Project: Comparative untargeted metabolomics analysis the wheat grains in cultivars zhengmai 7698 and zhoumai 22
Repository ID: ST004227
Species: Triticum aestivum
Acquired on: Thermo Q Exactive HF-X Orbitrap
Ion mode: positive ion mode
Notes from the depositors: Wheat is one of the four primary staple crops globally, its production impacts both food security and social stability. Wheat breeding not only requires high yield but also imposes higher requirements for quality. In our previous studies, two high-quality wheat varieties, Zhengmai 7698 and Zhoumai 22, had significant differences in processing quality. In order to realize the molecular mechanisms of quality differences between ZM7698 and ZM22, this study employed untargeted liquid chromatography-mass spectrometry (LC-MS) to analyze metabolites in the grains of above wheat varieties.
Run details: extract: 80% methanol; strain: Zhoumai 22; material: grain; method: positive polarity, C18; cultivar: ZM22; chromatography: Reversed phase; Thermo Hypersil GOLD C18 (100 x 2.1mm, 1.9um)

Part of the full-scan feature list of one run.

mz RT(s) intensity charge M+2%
347.2917 645 2.0e7 - -
556.5301 645 5.3e6 - -
535.3964 645 4.9e6 - -
332.3223 646 1.5e7 - -
674.2895 646 1.2e7 1 -
572.3692 646 1.0e7 1 -
736.6084 646 9.3e6 - -
550.3871 646 1.8e7 1 14
659.4493 646 7.1e6 - -
905.5120 646 6.1e6 - -
730.3519 646 5.4e6 1 -
601.4438 647 2.6e7 1 -
310.2932 647 1.2e7 - -
816.5314 647 9.0e6 1 -
883.5302 647 8.9e6 1 -
669.4694 647 8.7e6 - -
902.8168 647 6.9e6 1 -
177.0548 647 4.3e6 - -
835.5533 648 4.0e6 - -
815.5275 649 1.7e7 - -
397.3465 649 2.3e7 1 -
625.3818 649 9.6e6 1 -
495.2995 650 1.9e7 1 -
683.4837 650 9.2e6 1 -
593.5151 650 8.9e6 1 -
485.3606 650 8.6e6 - -
947.4839 650 8.3e6 - -
1015.4715 650 5.5e6 - -
473.3173 650 4.1e6 1 -
977.5809 650 4.1e6 1 -
315.2270 650 3.9e6 - -
419.3282 651 2.6e7 1 -
618.5055 651 2.2e7 - -
661.4646 651 1.7e7 1 -
620.5306 651 1.4e7 - -
413.3049 651 1.3e7 1 -
353.2429 651 8.0e6 1 -
449.3028 651 7.2e6 - -
908.7022 651 4.1e6 - -
830.5546 651 3.9e6 1 -
833.5386 651 3.8e6 1 66
792.5958 652 2.4e7 1 -
617.4751 652 1.1e7 1 -
584.5020 652 4.5e6 1 -
752.6024 652 4.4e6 1 -
948.4872 652 4.3e6 - -
631.4687 652 2.8e7 1 14
407.3132 652 1.5e7 1 -
657.5059 652 1.4e7 1 -
643.4555 652 1.1e7 - -
647.1656 652 1.1e7 1 43
615.5544 652 9.6e6 1 -
693.4545 652 4.0e6 - -
608.4210 652 3.8e6 - -
1208.0029 653 1.5e7 1 37
317.2452 653 6.9e6 - -
615.4475 653 6.6e6 1 -
610.5405 653 2.7e7 1 10
915.7043 654 1.6e7 1 -
910.7177 654 1.4e7 - -
409.3291 654 6.3e6 - -
451.3184 654 5.1e6 - -
644.4590 654 4.5e6 - -
362.9260 655 1.7e7 - -
427.3570 655 1.7e7 1 -
566.8884 655 1.1e7 - -
294.9388 655 1.0e7 - -
861.5093 655 9.3e6 1 -
424.8968 655 5.8e6 - -
691.5102 655 4.4e6 1 -
819.5363 655 4.3e6 - -
950.7134 655 4.0e6 - -
158.9641 655 2.8e7 - -
430.9137 655 2.5e7 - -
498.9012 655 1.3e7 - -
634.8757 655 9.5e6 - -
702.8631 655 9.1e6 - -
770.8502 655 5.7e6 - -
501.3549 655 5.0e6 1 -
953.7368 655 4.6e6 - -
928.7270 655 4.1e6 - -
909.7149 656 2.5e7 - -
933.7141 656 1.5e7 1 -
647.4491 656 2.3e7 1 10
917.7140 656 4.0e6 - -
601.4800 657 2.2e7 1 8
1275.9277 657 5.6e6 1 -
1232.0019 657 5.5e6 1 42
336.3260 657 4.7e6 - -
423.3252 657 4.3e6 - -
670.4728 657 4.0e6 - -
703.4537 658 1.7e7 1 14
358.3078 658 1.2e7 - -
685.4899 658 7.8e6 - -
656.4704 658 5.6e6 - -
1125.7644 658 5.1e6 1 44
799.5659 658 4.1e6 - -
838.8381 658 3.8e6 - -
680.4801 659 9.4e6 1 -
359.2918 659 7.2e6 - -
776.5794 659 2.6e7 1 11
495.2656 659 9.5e6 1 -
798.5615 659 8.6e6 - -
1055.7436 659 6.6e6 1 -
479.3125 659 5.1e6 - -
753.4227 660 2.1e7 1 12
551.3282 660 1.8e7 1 -
864.6529 660 1.1e7 1 18
733.5556 660 9.1e6 - -
1325.8998 660 8.9e6 1 50
1342.9271 660 8.1e6 1 40
670.4118 660 6.9e6 - -
708.5135 660 5.7e6 - -
221.6168 660 4.6e6 - -
1402.9692 660 2.9e7 1 41
655.4674 660 1.2e7 - -
852.4734 660 1.2e7 1 -
920.4608 660 7.5e6 1 -
149.7611 660 6.2e6 - -
702.5064 660 6.2e6 1 -
149.8726 660 5.9e6 - -
719.4625 660 4.4e6 1 -
447.2868 661 2.5e7 1 -
496.3394 661 7.5e6 1 -
389.7380 661 6.5e6 2 -
777.5448 661 6.0e6 - -
1109.7330 661 4.8e6 1 -
561.4871 661 4.6e6 - -
1309.8095 661 4.0e6 1 -
104.3977 662 2.2e7 - -
995.5909 662 7.1e6 1 -
449.3032 662 6.5e6 - -
732.5501 662 2.2e7 - -
647.3632 662 1.7e7 1 12
832.5835 662 6.2e6 - -
1480.0372 662 5.1e6 1 -
939.4893 662 4.9e6 - -
520.3399 662 4.1e6 - -
625.3815 663 6.9e6 - -
503.4434 663 1.1e7 1 -
947.6939 663 5.7e6 1 -
221.6140 663 4.2e6 - -
351.2868 664 2.4e7 1 -
586.5166 664 1.1e7 - -
593.5139 664 1.1e7 - -
955.5750 664 6.5e6 1 29
104.4000 665 1.7e7 - -
645.4700 665 1.3e7 1 -
104.5115 665 8.9e6 - -
349.3099 665 7.9e6 - -
934.6459 665 7.4e6 1 22
1256.0030 665 6.4e6 1 -
564.5348 665 4.4e6 1 -
104.3983 665 2.1e7 - -
104.5092 665 1.2e7 - -
951.7252 665 1.0e7 1 -
707.4823 665 5.1e6 - -
478.2871 665 5.1e6 - -
104.6207 665 4.0e6 - -
927.7249 666 7.3e6 - -
1007.5882 666 6.1e6 1 -
594.5172 666 4.7e6 - -
587.5205 666 4.4e6 - -
781.1875 666 1.6e7 1 60
814.5609 666 8.0e6 1 24
776.2319 666 4.6e6 1 70
646.2579 667 1.9e7 1 -
534.4879 667 1.0e7 1 -
752.5197 667 2.7e7 1 -
768.5533 667 2.6e7 1 -
696.5406 667 2.2e7 1 -
931.6992 667 1.1e7 1 -
714.5512 667 8.4e6 1 -
836.5399 667 6.7e6 1 -
197.0786 667 6.2e6 - -
516.4777 667 5.2e6 - -
774.5943 667 4.3e6 - -
687.4798 667 3.9e6 1 -
790.5333 668 5.9e6 1 -
449.3390 668 5.7e6 - -
877.4810 668 4.1e6 1 -
855.4993 668 3.9e6 1 -
967.7151 669 6.5e6 - -
794.5664 669 6.5e6 - -
669.4700 669 6.5e6 1 -
836.6135 669 4.5e6 1 -
577.5190 669 2.0e7 1 12
435.3235 669 4.9e6 - -
702.3204 670 1.4e7 1 -
815.5258 670 7.3e6 1 -
590.1957 670 5.9e6 - -
771.5723 670 4.6e6 - -
489.2796 670 4.2e6 2 -
373.2689 670 3.8e6 - -
106.8404 671 9.2e6 - -
597.4874 671 7.8e6 1 -
133.0025 671 7.1e6 - -
106.8427 671 6.7e6 - -
631.4909 671 6.6e6 1 -
925.7087 671 6.6e6 - -
